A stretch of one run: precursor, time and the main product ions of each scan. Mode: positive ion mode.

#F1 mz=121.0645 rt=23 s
51.012 : 33
53.025 : 40
54.036 : 24
55.013 : 34
55.040 : 36
56.040 : 41
65.027 : 145
66.029 : 24
67.043 : 33
68.036 : 22
77.026 : 999
78.030 : 59
79.023 : 33
80.035 : 29
81.029 : 25
81.044 : 31
82.045 : 21
83.046 : 23
91.041 : 219
92.041 : 23
93.031 : 20
93.054 : 72
94.051 : 85
96.066 : 34
103.040 : 324
104.043 : 26
107.043 : 26
109.042 : 25

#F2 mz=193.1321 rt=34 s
54.023 : 129
56.036 : 120
68.037 : 120
69.047 : 97
70.049 : 96
77.026 : 507
78.030 : 120
80.035 : 339
81.031 : 104
91.039 : 253
93.046 : 182
94.048 : 84
95.045 : 274
99.027 : 122
107.043 : 128
108.028 : 113
108.051 : 137
119.053 : 84
120.054 : 446
121.061 : 140
122.068 : 105
130.049 : 127
133.060 : 92
135.076 : 999
136.081 : 358
151.068 : 97
153.030 : 171
179.040 : 92

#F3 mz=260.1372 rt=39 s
86.046 : 103
108.032 : 104
121.048 : 118
135.084 : 175
141.084 : 124
148.094 : 111
151.078 : 97
152.983 : 144
158.037 : 75
171.080 : 114
173.049 : 102
179.054 : 75
191.062 : 169
200.103 : 99
202.922 : 100
213.100 : 86
217.067 : 95
218.063 : 78
220.052 : 185
220.077 : 140
226.078 : 295
227.088 : 642
228.066 : 79
231.113 : 190
242.079 : 193
242.114 : 999
243.121 : 227
245.113 : 109

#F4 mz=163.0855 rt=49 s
51.010 : 100
52.018 : 93
53.026 : 999
54.029 : 63
56.037 : 432
65.025 : 80
66.036 : 39
67.027 : 43
68.035 : 309
69.039 : 46
78.018 : 64
80.036 : 222
82.049 : 43
91.039 : 65
92.040 : 72
94.051 : 64
95.043 : 68
96.029 : 74
105.026 : 48
117.037 : 56
118.050 : 51
119.047 : 173
120.051 : 397
121.060 : 70
133.058 : 91
135.035 : 39
147.039 : 56
148.047 : 72

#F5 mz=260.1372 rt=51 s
101.041 : 24
109.057 : 28
114.017 : 37
122.077 : 24
129.040 : 39
134.037 : 27
146.044 : 57
150.051 : 53
159.069 : 28
163.104 : 32
164.051 : 37
170.061 : 24
176.920 : 37
182.067 : 28
199.066 : 34
200.102 : 24
201.086 : 26
213.082 : 38
219.077 : 43
219.105 : 22
226.078 : 160
227.087 : 342
228.087 : 65
230.107 : 103
231.120 : 40
242.110 : 999
243.117 : 139
244.117 : 28

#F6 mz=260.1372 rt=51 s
53.025 : 83
108.061 : 84
110.042 : 75
113.085 : 71
117.041 : 123
118.051 : 74
123.050 : 94
130.049 : 136
131.054 : 168
138.039 : 70
144.057 : 81
147.049 : 91
159.049 : 214
161.061 : 108
173.059 : 74
174.071 : 184
183.071 : 87
184.046 : 71
184.077 : 89
185.048 : 80
185.066 : 88
196.077 : 71
197.085 : 77
198.083 : 118
225.096 : 112
226.079 : 999
227.085 : 445
228.091 : 97

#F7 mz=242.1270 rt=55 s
57.021 : 120
60.028 : 197
69.040 : 151
94.038 : 142
106.045 : 189
119.037 : 109
131.052 : 116
131.064 : 208
132.062 : 320
145.070 : 157
147.049 : 124
154.044 : 165
154.994 : 104
157.057 : 208
158.038 : 166
159.045 : 127
161.052 : 108
168.045 : 105
171.076 : 168
172.057 : 111
183.063 : 209
184.055 : 119
186.046 : 177
186.060 : 150
198.084 : 320
201.086 : 108
226.076 : 999
227.088 : 337

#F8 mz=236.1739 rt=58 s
57.018 : 171
109.067 : 220
110.040 : 293
121.048 : 230
166.036 : 277
174.076 : 95
176.029 : 223
192.127 : 333
193.067 : 183
194.155 : 147
197.071 : 579
211.068 : 999
212.074 : 439
219.095 : 220

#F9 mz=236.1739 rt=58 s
57.021 : 340
60.035 : 157
69.054 : 458
80.038 : 200
84.065 : 277
86.081 : 257
91.955 : 393
94.014 : 329
108.053 : 195
109.061 : 787
110.042 : 185
121.057 : 374
130.045 : 210
148.045 : 123
152.992 : 166
159.069 : 145
167.048 : 678
174.072 : 120
177.121 : 999
178.118 : 203
187.985 : 117
191.097 : 201
194.153 : 419
195.147 : 671
211.064 : 814
218.077 : 178
218.906 : 117
220.127 : 186

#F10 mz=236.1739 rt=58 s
53.000 : 283
55.042 : 406
56.035 : 584
69.056 : 759
78.017 : 545
79.998 : 463
81.023 : 274
81.042 : 501
82.048 : 429
86.081 : 519
92.032 : 305
93.040 : 799
94.046 : 451
96.057 : 263
103.012 : 360
106.049 : 294
108.052 : 763
109.058 : 414
121.064 : 999
138.037 : 273
146.061 : 237
147.074 : 316
164.068 : 237
165.036 : 290
167.042 : 548
169.056 : 411
182.998 : 318
193.064 : 355

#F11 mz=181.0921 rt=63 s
53.029 : 81
70.057 : 195
80.032 : 119
84.070 : 113
102.033 : 122
122.051 : 418
125.058 : 495
126.058 : 87
127.036 : 371
128.036 : 304
136.108 : 108
140.091 : 89
154.049 : 999
165.106 : 119
166.103 : 108

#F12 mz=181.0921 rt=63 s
57.056 : 19
58.056 : 18
59.040 : 17
68.037 : 61
70.053 : 131
71.058 : 26
77.023 : 20
82.015 : 36
84.032 : 32
84.069 : 43
85.017 : 26
91.987 : 28
107.054 : 16
121.066 : 16
122.051 : 48
125.056 : 353
126.058 : 50
127.039 : 233
128.041 : 40
130.045 : 21
152.034 : 41
153.040 : 29
153.089 : 68
154.050 : 999
155.052 : 201
164.036 : 18
179.042 : 44
179.064 : 16

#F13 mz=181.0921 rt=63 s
51.013 : 48
53.027 : 55
54.023 : 51
56.002 : 71
56.037 : 104
68.038 : 48
70.052 : 781
75.011 : 81
77.026 : 403
78.028 : 105
80.037 : 113
84.032 : 109
93.044 : 43
98.048 : 44
101.025 : 256
125.023 : 116
125.056 : 162
126.031 : 233
127.040 : 999
128.037 : 407
128.089 : 44
129.042 : 57
130.057 : 44
140.037 : 50
152.035 : 54
153.041 : 224
154.051 : 327
179.044 : 83

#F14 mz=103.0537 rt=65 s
50.003 : 120
51.011 : 999
52.014 : 39
62.003 : 14
63.011 : 17
74.002 : 21
75.011 : 19
77.025 : 144

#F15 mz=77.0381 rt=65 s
50.002 : 430
51.011 : 999
52.019 : 192
53.024 : 70
63.009 : 96

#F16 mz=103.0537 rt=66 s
50.003 : 112
51.011 : 999
52.015 : 83
53.026 : 13
63.008 : 22
74.001 : 14
75.009 : 25
77.025 : 135

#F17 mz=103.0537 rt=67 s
51.011 : 605
52.016 : 28
60.070 : 14
76.016 : 16
77.025 : 999
78.027 : 91
79.045 : 20

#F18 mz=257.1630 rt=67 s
80.035 : 53
97.015 : 82
105.059 : 72
121.049 : 549
122.053 : 163
132.038 : 109
137.091 : 999
138.072 : 68
138.094 : 106
138.111 : 144
145.033 : 34
177.076 : 42
195.075 : 88
198.078 : 46
200.065 : 17
215.067 : 60
231.096 : 55
239.051 : 47
239.093 : 55
242.003 : 64
242.083 : 66
242.111 : 72
244.100 : 38

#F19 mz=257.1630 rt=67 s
77.026 : 999
81.032 : 92
91.038 : 581
93.059 : 210
94.014 : 63
95.045 : 248
96.053 : 73
103.039 : 558
119.031 : 173
121.049 : 970
122.048 : 83
129.052 : 73
137.091 : 775
141.896 : 260
153.048 : 90
158.045 : 92
163.098 : 140
171.075 : 113
172.080 : 175
173.067 : 44
184.094 : 31
188.114 : 84
192.992 : 193
195.075 : 300
228.078 : 48
242.070 : 76
244.106 : 222

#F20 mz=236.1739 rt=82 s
77.023 : 157
84.070 : 269
85.074 : 90
94.050 : 132
115.024 : 102
122.071 : 208
135.038 : 251
136.093 : 175
137.061 : 315
138.035 : 111
145.048 : 283
148.066 : 56
177.083 : 59
177.122 : 999
178.124 : 686
180.057 : 87
182.104 : 237
194.144 : 441
195.151 : 122
210.086 : 71
218.064 : 133
218.115 : 385
218.212 : 102
219.128 : 110

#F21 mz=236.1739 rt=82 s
53.026 : 475
55.040 : 134
56.040 : 278
66.023 : 139
67.042 : 252
68.036 : 176
70.016 : 184
79.041 : 135
80.035 : 417
81.022 : 281
94.051 : 190
107.045 : 242
115.039 : 131
121.061 : 727
122.069 : 999
123.070 : 151
124.950 : 175
130.051 : 162
133.058 : 199
135.076 : 142
136.092 : 160
153.043 : 155
177.122 : 242
178.125 : 151
193.065 : 151
207.066 : 225
209.086 : 159
210.087 : 156

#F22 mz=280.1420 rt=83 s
55.003 : 809
133.070 : 999
148.101 : 505
162.037 : 534
167.051 : 463
168.083 : 541
185.050 : 928
197.087 : 423
201.230 : 459
208.066 : 559
211.070 : 313
211.910 : 653
212.070 : 289
221.090 : 505
238.088 : 704
239.118 : 355
242.976 : 814
262.111 : 458
278.108 : 553

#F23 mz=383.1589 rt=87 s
81.055 : 398
98.039 : 112
105.056 : 152
107.034 : 261
124.094 : 159
135.081 : 144
137.041 : 299
141.025 : 208
152.115 : 386
161.051 : 102
175.053 : 474
188.053 : 113
207.006 : 667
230.006 : 279
232.123 : 264
234.055 : 151
236.096 : 35
253.083 : 999
254.076 : 91
265.107 : 139
269.068 : 65
281.041 : 268
284.058 : 144
301.096 : 521
309.070 : 87
313.327 : 62
338.109 : 86

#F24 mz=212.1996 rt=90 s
83.044 : 48
84.066 : 999
85.069 : 41
121.062 : 119
167.028 : 40
169.051 : 32
169.972 : 50
173.074 : 19
184.039 : 59
184.094 : 41
197.067 : 34
200.089 : 56

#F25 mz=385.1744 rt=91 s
163.055 : 386
255.092 : 999
257.111 : 497
343.025 : 571
358.128 : 232
368.238 : 394
382.331 : 311
382.912 : 230

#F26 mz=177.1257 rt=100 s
51.015 : 511
67.040 : 999
83.073 : 724
91.003 : 726
110.018 : 840
117.056 : 672
122.047 : 381
122.080 : 365
124.037 : 382
125.025 : 504
133.084 : 425
133.892 : 441
135.062 : 348
136.897 : 685
137.044 : 895
138.077 : 790
139.017 : 346
139.078 : 700
144.078 : 414
146.013 : 418
146.042 : 511
147.028 : 890
149.882 : 318
151.028 : 417
151.060 : 639
159.105 : 709
160.062 : 383
162.068 : 472

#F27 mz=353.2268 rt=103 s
168.095 : 500
178.099 : 999
245.044 : 544
300.181 : 392
308.202 : 201
309.145 : 631
317.184 : 874
319.169 : 931
337.153 : 489
351.265 : 184

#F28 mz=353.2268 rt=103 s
75.094 : 258
95.078 : 590
99.029 : 440
127.067 : 327
162.096 : 336
164.099 : 999
173.042 : 392
174.039 : 74
176.091 : 271
214.072 : 453
225.079 : 389
237.119 : 360
249.185 : 567
256.116 : 307
308.099 : 747
317.177 : 827
327.089 : 394
335.182 : 786
335.231 : 111
337.098 : 127
337.214 : 776
338.143 : 281

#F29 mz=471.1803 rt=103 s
201.145 : 110
241.123 : 218
299.100 : 558
311.165 : 429
326.089 : 362
326.114 : 661
326.191 : 999
338.068 : 304
402.221 : 457
423.070 : 497
430.192 : 611
442.245 : 96
454.251 : 431
469.529 : 103

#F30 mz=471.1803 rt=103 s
121.052 : 194
125.080 : 174
135.099 : 115
164.051 : 122
171.091 : 208
175.023 : 147
192.134 : 165
193.100 : 251
201.083 : 453
217.036 : 263
234.074 : 155
254.112 : 187
256.121 : 134
261.110 : 175
263.061 : 231
281.078 : 132
290.097 : 132
293.142 : 185
299.098 : 476
302.115 : 144
318.167 : 188
367.127 : 148
385.122 : 178
424.346 : 164
428.134 : 134
455.353 : 177
455.371 : 157
471.175 : 999

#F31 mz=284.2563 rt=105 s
69.025 : 43
83.036 : 13
84.068 : 999
85.071 : 33
86.073 : 14
97.048 : 56
114.071 : 10
122.051 : 11
133.089 : 16
140.017 : 19
143.107 : 19
146.064 : 41
151.077 : 27
155.072 : 30
166.049 : 19
167.097 : 26
184.051 : 39
193.066 : 16
227.099 : 17
230.053 : 27
245.081 : 22
253.214 : 44
256.126 : 30
266.246 : 20
268.109 : 25
269.248 : 36

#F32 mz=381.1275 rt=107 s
57.060 : 734
70.055 : 408
72.071 : 921
81.057 : 371
83.037 : 226
94.056 : 220
97.054 : 210
105.056 : 261
107.013 : 246
116.019 : 206
125.067 : 212
133.082 : 314
134.081 : 294
163.100 : 706
164.092 : 627
171.119 : 284
183.072 : 259
201.086 : 350
205.117 : 477
205.138 : 407
219.161 : 999
220.165 : 770
221.085 : 219
254.029 : 305
265.165 : 314
270.161 : 315
276.127 : 223
295.205 : 202

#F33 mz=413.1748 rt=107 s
89.060 : 76
115.055 : 24
119.070 : 35
133.073 : 33
191.102 : 36
195.095 : 81
205.118 : 42
207.049 : 122
211.068 : 37
220.156 : 166
235.116 : 118
249.070 : 131
258.991 : 87
277.144 : 38
299.096 : 54
309.119 : 52
310.147 : 38
312.088 : 147
314.080 : 90
327.130 : 33
339.061 : 83
370.210 : 14
380.259 : 20
392.181 : 109
395.141 : 30
395.179 : 43
395.278 : 47
413.169 : 999

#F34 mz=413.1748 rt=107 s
57.022 : 123
70.051 : 182
81.022 : 118
128.938 : 156
149.051 : 137
164.056 : 131
167.067 : 156
179.093 : 127
193.103 : 116
195.048 : 111
213.057 : 259
223.131 : 127
240.087 : 199
247.094 : 110
249.165 : 260
255.113 : 125
266.956 : 157
269.110 : 144
278.056 : 109
295.258 : 118
299.091 : 261
300.093 : 111
309.109 : 346
311.115 : 135
337.140 : 104
363.153 : 99
369.128 : 101
413.169 : 999

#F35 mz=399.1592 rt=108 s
59.005 : 413
110.049 : 402
130.050 : 397
147.078 : 532
173.067 : 330
177.055 : 274
186.001 : 329
191.137 : 268
195.043 : 288
204.045 : 273
209.061 : 999
209.082 : 307
210.071 : 314
213.068 : 309
237.131 : 261
263.146 : 288
265.155 : 318
286.193 : 278
291.179 : 279
295.102 : 914
295.129 : 273
304.095 : 230
343.161 : 292
347.144 : 224
353.124 : 236
358.150 : 376
381.191 : 661
381.254 : 486

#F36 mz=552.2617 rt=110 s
69.022 : 265
155.059 : 362
173.065 : 199
192.077 : 67
233.112 : 60
241.093 : 93
242.094 : 70
250.050 : 42
259.104 : 454
260.104 : 74
277.121 : 175
278.117 : 95
345.140 : 521
346.149 : 55
355.133 : 67
363.150 : 299
364.166 : 156
431.182 : 393
432.182 : 82
433.183 : 62
449.187 : 999
450.188 : 109
450.729 : 38
451.192 : 143
517.209 : 100
535.230 : 926
536.229 : 598
537.230 : 207

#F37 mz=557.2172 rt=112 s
155.078 : 42
195.050 : 53
299.101 : 128
300.089 : 17
367.135 : 61
387.211 : 36
453.167 : 37
471.180 : 116
511.132 : 176
516.965 : 10
541.371 : 15
542.311 : 40
557.210 : 999

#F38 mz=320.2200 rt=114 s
68.989 : 51
69.025 : 98
69.061 : 82
84.073 : 236
85.054 : 95
99.082 : 86
101.053 : 57
109.055 : 139
110.056 : 97
121.054 : 49
122.053 : 52
126.083 : 214
135.102 : 48
148.064 : 62
151.063 : 164
152.060 : 999
153.062 : 138
165.120 : 78
168.088 : 192
203.138 : 50
249.141 : 103
273.175 : 124
274.174 : 51
277.200 : 64
278.173 : 64
302.202 : 598
303.182 : 60
303.206 : 230

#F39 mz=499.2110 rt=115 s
84.076 : 59
96.070 : 84
123.072 : 57
125.088 : 37
153.114 : 39
155.057 : 49
197.118 : 59
206.025 : 39
208.127 : 35
223.083 : 52
226.094 : 55
244.105 : 58
245.101 : 66
250.107 : 48
266.118 : 63
281.082 : 44
289.172 : 78
299.096 : 38
309.113 : 72
310.115 : 58
325.175 : 34
367.126 : 31
385.133 : 33
395.159 : 110
413.167 : 99
413.242 : 51
483.246 : 51
499.206 : 999

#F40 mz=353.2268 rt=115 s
83.075 : 273
119.074 : 387
144.051 : 963
148.073 : 285
189.089 : 187
191.104 : 144
206.108 : 236
211.155 : 465
219.159 : 236
227.082 : 264
257.177 : 147
271.091 : 202
283.229 : 276
291.180 : 615
296.208 : 194
297.232 : 92
306.200 : 362
307.059 : 201
308.238 : 444
309.019 : 319
316.019 : 154
335.103 : 357
335.235 : 176
335.303 : 198
336.280 : 257
337.276 : 128
338.222 : 286
341.005 : 999

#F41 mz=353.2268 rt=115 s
62.050 : 235
73.039 : 888
83.075 : 357
84.037 : 635
86.087 : 999
96.032 : 554
103.029 : 265
129.127 : 549
130.129 : 285
139.079 : 436
142.039 : 368
144.059 : 748
159.102 : 282
162.067 : 224
175.070 : 311
254.120 : 226
272.082 : 296
287.137 : 208
315.153 : 502
335.102 : 264
335.134 : 242
335.159 : 674
335.224 : 312
335.264 : 191
336.297 : 197
338.215 : 255
338.273 : 326
341.015 : 271

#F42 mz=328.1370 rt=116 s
85.089 : 113
99.034 : 199
117.058 : 303
117.080 : 19
121.053 : 213
149.027 : 115
155.059 : 77
177.036 : 87
180.086 : 47
181.052 : 90
198.038 : 39
215.101 : 49
220.161 : 41
240.176 : 116
244.995 : 53
252.088 : 101
269.091 : 358
286.112 : 126
286.230 : 23
310.115 : 999
311.121 : 355
311.228 : 124
312.099 : 134
312.118 : 124
313.090 : 72
314.076 : 30

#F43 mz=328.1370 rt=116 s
57.060 : 269
86.046 : 154
94.059 : 106
121.053 : 829
130.998 : 167
132.998 : 165
135.047 : 75
138.080 : 91
149.031 : 794
159.024 : 149
163.103 : 86
180.086 : 122
192.132 : 113
193.035 : 188
209.030 : 118
210.115 : 199
219.157 : 161
235.042 : 117
247.958 : 88
251.076 : 676
269.090 : 228
270.087 : 406
271.087 : 102
271.163 : 150
310.115 : 999
311.126 : 293
312.115 : 194
313.087 : 171

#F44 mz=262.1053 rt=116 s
81.058 : 999
84.068 : 549
111.104 : 422
131.020 : 854
136.094 : 171
149.118 : 423
150.079 : 520
153.079 : 379
162.011 : 255
169.043 : 442
176.025 : 203
192.046 : 656
205.175 : 288
206.065 : 731
222.062 : 201
222.979 : 307
235.080 : 262
242.151 : 105
245.060 : 423
247.162 : 880

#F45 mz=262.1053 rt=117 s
57.027 : 148
59.065 : 676
81.061 : 381
86.084 : 236
108.031 : 161
113.045 : 206
150.043 : 999
151.098 : 370
152.056 : 394
153.077 : 440
153.093 : 135
157.033 : 311
161.076 : 284
163.092 : 206
167.077 : 157
175.044 : 196
192.052 : 277
201.028 : 223
206.076 : 394
219.072 : 356
219.182 : 198
229.153 : 287
235.077 : 181
237.105 : 154
244.146 : 249
245.057 : 150
246.204 : 160
247.159 : 289

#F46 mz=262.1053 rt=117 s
57.022 : 201
73.018 : 215
79.045 : 155
81.056 : 121
84.069 : 159
91.045 : 178
105.058 : 351
115.047 : 192
117.042 : 183
122.074 : 164
135.080 : 153
147.029 : 194
147.107 : 128
148.065 : 112
153.063 : 138
163.112 : 95
173.059 : 239
176.021 : 118
189.020 : 89
193.064 : 186
203.122 : 96
205.062 : 151
206.069 : 999
218.068 : 139
219.072 : 311
234.085 : 112
246.102 : 242
247.074 : 114

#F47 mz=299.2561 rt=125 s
55.051 : 105
57.029 : 455
57.067 : 715
67.047 : 148
69.068 : 137
70.067 : 162
71.082 : 999
72.086 : 85
81.065 : 60
82.075 : 197
83.081 : 153
85.098 : 546
95.082 : 538
96.084 : 107
97.059 : 96
97.096 : 306
101.054 : 77
109.097 : 200
123.112 : 198
137.124 : 192
171.132 : 110
179.024 : 63
187.160 : 74
208.208 : 93
232.102 : 73
244.226 : 89
271.090 : 76
299.255 : 295

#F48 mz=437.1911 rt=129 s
55.049 : 416
57.067 : 999
67.054 : 334
81.027 : 310
81.069 : 157
89.055 : 503
121.015 : 409
149.129 : 334
261.041 : 378
268.263 : 170
299.251 : 362
303.110 : 307
330.219 : 273
352.001 : 177
354.288 : 126
368.287 : 139

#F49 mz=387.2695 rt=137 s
57.061 : 104
81.065 : 412
83.076 : 152
99.032 : 369
102.055 : 406
111.032 : 208
123.108 : 409
129.043 : 403
140.033 : 195
147.056 : 241
165.059 : 79
265.166 : 62
287.057 : 21
306.173 : 47
371.262 : 999
372.239 : 122
372.269 : 319
372.365 : 60

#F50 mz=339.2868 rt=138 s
55.051 : 738
57.027 : 381
57.065 : 790
69.065 : 702
71.082 : 362
77.034 : 295
79.046 : 433
81.063 : 531
83.079 : 872
84.080 : 352
85.092 : 293
86.051 : 358
93.064 : 299
95.079 : 405
97.094 : 999
98.095 : 182
99.073 : 271
107.076 : 416
109.095 : 289
111.110 : 160
133.091 : 366
137.129 : 226
142.042 : 493
151.083 : 184
176.142 : 197
179.169 : 293
189.124 : 180
282.269 : 278

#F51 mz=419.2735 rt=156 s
52.990 : 490
57.059 : 388
68.012 : 300
71.076 : 269
83.001 : 999
136.063 : 62
145.085 : 89
146.045 : 99
147.108 : 98
168.129 : 271
232.158 : 266
251.035 : 180
257.026 : 167
293.130 : 112
419.269 : 674

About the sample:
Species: Antarctic bacteria
MS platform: Agilent QTOF
Medium: IMA
Treatment: untreated control
Study: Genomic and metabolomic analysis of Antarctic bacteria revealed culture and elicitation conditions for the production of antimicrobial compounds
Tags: Metabolome, Antarctic, Bacteria
Repository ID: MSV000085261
